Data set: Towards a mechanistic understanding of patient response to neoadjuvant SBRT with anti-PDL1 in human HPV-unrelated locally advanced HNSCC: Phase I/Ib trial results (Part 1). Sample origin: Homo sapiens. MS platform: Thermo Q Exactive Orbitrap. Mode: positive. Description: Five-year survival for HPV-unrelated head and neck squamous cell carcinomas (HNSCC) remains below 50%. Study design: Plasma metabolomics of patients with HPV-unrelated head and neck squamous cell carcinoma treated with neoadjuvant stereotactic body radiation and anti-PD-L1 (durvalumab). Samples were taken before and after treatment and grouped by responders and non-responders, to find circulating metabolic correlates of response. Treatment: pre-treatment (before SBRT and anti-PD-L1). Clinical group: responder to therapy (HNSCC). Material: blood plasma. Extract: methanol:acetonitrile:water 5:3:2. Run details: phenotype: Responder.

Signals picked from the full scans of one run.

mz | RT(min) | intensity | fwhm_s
115.095 | 4.19 | 3.4e4 | 8
85.048 | 4.20 | 4.3e4 | 23
128.107 | 4.21 | 1.7e5 | 34
162.998 | 4.21 | 1.1e5 | 29
332.206 | 4.21 | 4.3e4 | 8
112.067 | 4.21 | 4.3e4 | 6
612.184 | 4.21 | 3.9e4 | 3
111.067 | 4.21 | 3.9e4 | 3
143.154 | 4.21 | 3.7e4 | 9
178.949 | 4.21 | 3.7e4 | 2
195.102 | 4.21 | 3.6e4 | 8
154.123 | 4.21 | 2.8e4 | 3
165.091 | 4.22 | 3.0e4 | 6
75.101 | 4.23 | 3.1e4 | 3
143.081 | 4.24 | 3.3e4 | 10
113.024 | 4.24 | 2.9e4 | 4
521.136 | 4.24 | 2.8e4 | 5
127.967 | 4.24 | 2.5e4 | 3
149.060 | 4.24 | 2.5e4 | 4
143.107 | 4.25 | 3.3e4 | 3
169.097 | 4.25 | 2.2e4 | 3
108.056 | 4.26 | 2.5e4 | 10
183.138 | 4.27 | 2.5e4 | 4
124.059 | 4.27 | 2.3e4 | 3
150.055 | 4.27 | 2.2e4 | 2
151.087 | 4.29 | 2.8e4 | 4
195.138 | 4.29 | 2.6e4 | 2
730.243 | 4.30 | 2.3e4 | 3
121.101 | 4.30 | 2.1e4 | 3
197.153 | 4.31 | 2.5e4 | 3
181.026 | 4.31 | 2.3e4 | 3
99.081 | 4.32 | 3.1e4 | 5
198.992 | 4.32 | 3.0e4 | 9
112.520 | 4.33 | 5.6e4 | 6
88.113 | 4.33 | 3.6e4 | 14
141.102 | 4.33 | 2.7e4 | 2
214.122 | 4.34 | 2.1e4 | 2
90.009 | 4.35 | 4.9e4 | 3
183.101 | 4.35 | 3.0e4 | 12
174.128 | 4.35 | 2.9e4 | 18
160.984 | 4.36 | 2.5e4 | 3
232.980 | 4.36 | 2.3e4 | 3
127.967 | 4.38 | 2.3e4 | 2
201.972 | 4.39 | 3.1e4 | 19
112.067 | 4.39 | 3.0e4 | 22
612.184 | 4.39 | 2.7e4 | 4
129.139 | 4.39 | 2.6e4 | 3
209.153 | 4.39 | 2.5e4 | 10
297.242 | 4.39 | 2.3e4 | 4
90.009 | 4.40 | 4.5e4 | 4
100.012 | 4.40 | 4.1e4 | 43
75.101 | 4.40 | 3.3e4 | 39
109.524 | 4.40 | 3.1e4 | 4
332.206 | 4.40 | 3.0e4 | 13
538.165 | 4.40 | 2.7e4 | 4
510.185 | 4.40 | 2.6e4 | 10
435.170 | 4.40 | 2.6e4 | 5
171.076 | 4.41 | 2.4e4 | 5
94.547 | 4.42 | 5.5e4 | 11
99.014 | 4.43 | 1.0e5 | 6
80.025 | 4.43 | 2.4e4 | 6
71.050 | 4.43 | 2.2e4 | 3
183.985 | 4.44 | 2.7e4 | 6
173.117 | 4.45 | 2.7e4 | 3
185.117 | 4.45 | 2.7e4 | 6
447.099 | 4.45 | 2.0e4 | 3
331.284 | 4.45 | 3.0e4 | 8
153.055 | 4.45 | 2.6e4 | 6
125.043 | 4.48 | 2.1e4 | 4
154.122 | 4.48 | 2.0e4 | 4
186.112 | 4.49 | 2.5e4 | 2
125.964 | 4.49 | 2.3e4 | 4
299.079 | 4.49 | 3.4e4 | 14
612.185 | 4.49 | 2.6e4 | 5
109.065 | 4.50 | 2.4e4 | 8
92.523 | 4.50 | 2.4e4 | 8
121.966 | 4.53 | 2.0e4 | 2
237.221 | 4.54 | 2.5e4 | 8
70.041 | 4.54 | 3.4e4 | 13
133.101 | 4.54 | 3.1e4 | 13
357.066 | 4.54 | 2.7e4 | 4
235.133 | 4.54 | 2.2e4 | 4
99.014 | 4.55 | 8.5e4 | 10
332.119 | 4.55 | 2.7e4 | 19
146.060 | 4.55 | 2.6e4 | 10
95.061 | 4.55 | 2.5e4 | 11
138.986 | 4.55 | 2.4e4 | 13
658.224 | 4.56 | 3.3e4 | 6
538.144 | 4.56 | 3.0e4 | 3
510.185 | 4.56 | 2.9e4 | 6
435.169 | 4.56 | 2.8e4 | 4
217.105 | 4.56 | 2.8e4 | 6
332.206 | 4.56 | 2.8e4 | 2
521.137 | 4.56 | 2.6e4 | 27
391.108 | 4.56 | 2.6e4 | 12
185.092 | 4.56 | 2.4e4 | 4
236.998 | 4.56 | 2.4e4 | 4
186.112 | 4.56 | 2.5e4 | 6
91.505 | 4.58 | 2.9e4 | 5
109.065 | 4.58 | 2.5e4 | 17
